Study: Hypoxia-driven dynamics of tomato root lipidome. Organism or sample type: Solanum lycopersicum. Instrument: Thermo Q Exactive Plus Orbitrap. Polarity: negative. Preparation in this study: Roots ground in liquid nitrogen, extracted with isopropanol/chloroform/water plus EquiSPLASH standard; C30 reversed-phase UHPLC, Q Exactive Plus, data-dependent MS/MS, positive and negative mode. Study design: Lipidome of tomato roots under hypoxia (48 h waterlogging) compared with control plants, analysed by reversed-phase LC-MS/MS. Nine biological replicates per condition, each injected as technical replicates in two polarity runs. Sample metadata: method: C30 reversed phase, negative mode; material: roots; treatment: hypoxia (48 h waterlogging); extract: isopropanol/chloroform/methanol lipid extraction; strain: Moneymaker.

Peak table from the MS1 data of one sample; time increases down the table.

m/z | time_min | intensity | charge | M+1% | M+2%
117.9177 | 6.29 | 3.0e5 | - | - | -
115.8792 | 6.29 | 7.5e4 | - | - | -
144.9165 | 6.29 | 7.2e4 | - | - | -
144.8660 | 6.29 | 6.4e4 | - | - | -
113.0230 | 6.32 | 1.1e5 | - | - | -
115.9599 | 6.32 | 6.8e4 | - | - | -
144.9788 | 6.32 | 6.1e4 | - | - | -
100.9245 | 6.34 | 3.3e5 | - | - | -
144.9787 | 6.36 | 5.9e4 | - | - | -
130.9277 | 6.38 | 1.9e5 | - | - | -
112.9800 | 6.38 | 8.2e4 | - | - | -
115.9152 | 6.38 | 6.7e4 | - | - | -
596.3934 | 6.38 | 6.6e4 | 1 | 34 | -
382.1772 | 6.38 | 5.7e4 | - | - | -
131.9144 | 6.41 | 2.5e5 | - | - | -
113.0232 | 6.42 | 1.0e5 | - | - | -
540.1488 | 6.42 | 9.7e4 | - | - | -
112.9807 | 6.43 | 8.4e4 | - | - | -
381.1739 | 6.43 | 2.6e5 | - | - | -
131.9144 | 6.43 | 2.5e5 | - | - | -
112.9455 | 6.44 | 9.6e4 | - | - | -
112.9800 | 6.44 | 9.6e4 | - | - | -
158.9897 | 6.44 | 6.5e4 | - | - | -
410.1766 | 6.45 | 6.7e4 | - | - | -
114.9327 | 6.46 | 2.4e5 | - | - | -
100.9245 | 6.48 | 2.9e5 | - | - | -
201.8584 | 6.48 | 7.7e4 | - | - | -
499.3641 | 6.49 | 7.8e4 | - | - | -
130.9277 | 6.51 | 1.9e5 | - | - | -
113.0229 | 6.51 | 9.8e4 | - | - | -
115.9598 | 6.51 | 6.8e4 | - | - | -
134.8934 | 6.56 | 3.6e5 | - | - | -
100.9245 | 6.56 | 3.1e5 | - | - | -
117.9177 | 6.56 | 3.1e5 | - | - | -
130.9277 | 6.56 | 1.9e5 | - | - | -
115.9152 | 6.56 | 8.1e4 | - | - | -
144.9163 | 6.56 | 8.0e4 | - | - | -
112.9805 | 6.56 | 7.8e4 | - | - | -
115.8789 | 6.56 | 7.3e4 | - | - | -
144.8655 | 6.56 | 7.1e4 | - | - | -
257.9085 | 6.58 | 2.8e5 | - | - | -
179.8914 | 6.58 | 7.9e4 | - | - | -
163.8963 | 6.61 | 7.7e4 | - | - | -
508.3407 | 6.63 | 2.7e5 | 1 | 31 | 6
144.9167 | 6.64 | 8.8e4 | - | - | -
160.9344 | 6.66 | 1.1e5 | - | - | -
213.9181 | 6.66 | 8.5e4 | - | - | -
115.8796 | 6.66 | 7.4e4 | - | - | -
112.9460 | 6.66 | 6.8e4 | - | - | -
160.8916 | 6.66 | 5.5e4 | - | - | -
100.9245 | 6.67 | 3.4e5 | - | - | -
114.9327 | 6.67 | 3.3e5 | - | - | -
200.8582 | 6.67 | 3.0e5 | - | - | -
146.9222 | 6.67 | 1.2e5 | - | - | -
112.9804 | 6.69 | 9.4e4 | - | - | -
131.9144 | 6.70 | 2.9e5 | - | - | -
121.0281 | 6.70 | 1.4e5 | - | - | -
134.9206 | 6.70 | 1.1e5 | - | - | -
112.9450 | 6.70 | 8.5e4 | - | - | -
115.8786 | 6.70 | 7.1e4 | - | - | -
100.9245 | 6.72 | 3.4e5 | - | - | -
117.9238 | 6.72 | 1.1e5 | - | - | -
115.9151 | 6.72 | 7.9e4 | - | - | -
128.9273 | 6.72 | 5.9e4 | - | - | -
130.9277 | 6.73 | 2.1e5 | - | - | -
112.9801 | 6.73 | 9.1e4 | - | - | -
144.9774 | 6.76 | 6.3e4 | - | - | -
134.8937 | 6.77 | 3.1e5 | - | - | -
100.9245 | 6.79 | 3.4e5 | - | - | -
112.9462 | 6.80 | 7.4e4 | - | - | -
115.8798 | 6.80 | 5.9e4 | - | - | -
144.8670 | 6.80 | 5.4e4 | - | - | -
113.0228 | 6.80 | 1.2e5 | - | - | -
115.9153 | 6.82 | 7.4e4 | - | - | -
100.9245 | 6.83 | 3.3e5 | - | - | -
148.9379 | 6.83 | 6.0e4 | - | - | -
114.9327 | 6.87 | 3.2e5 | - | - | -
112.9803 | 6.90 | 9.8e4 | - | - | -
112.9450 | 6.90 | 9.2e4 | - | - | -
115.8786 | 6.90 | 8.0e4 | - | - | -
101.9227 | 6.90 | 1.1e5 | - | - | -
113.0227 | 6.92 | 1.3e5 | - | - | -
115.9595 | 6.92 | 7.5e4 | 1 | 15 | -
144.9781 | 6.92 | 6.3e4 | 1 | 14 | -
414.1716 | 6.93 | 1.8e5 | 1 | 30 | -
369.1739 | 6.93 | 7.1e4 | 1 | 28 | -
116.9237 | 6.93 | 6.0e4 | - | - | -
309.2074 | 6.95 | 5.5e4 | - | - | -
113.0237 | 6.96 | 9.2e4 | - | - | -
112.9458 | 6.97 | 1.0e5 | - | - | -
115.9151 | 6.97 | 8.3e4 | - | - | -
115.8795 | 6.97 | 8.0e4 | - | - | -
134.8934 | 6.97 | 3.9e5 | - | - | -
117.9177 | 6.97 | 3.7e5 | - | - | -
158.9897 | 6.97 | 7.3e4 | - | - | -
100.9245 | 6.98 | 3.3e5 | - | - | -
101.9323 | 6.98 | 3.3e5 | - | - | -
112.9808 | 6.98 | 1.0e5 | - | - | -
112.9804 | 6.99 | 1.2e5 | - | - | -
113.0226 | 6.99 | 1.2e5 | - | - | -
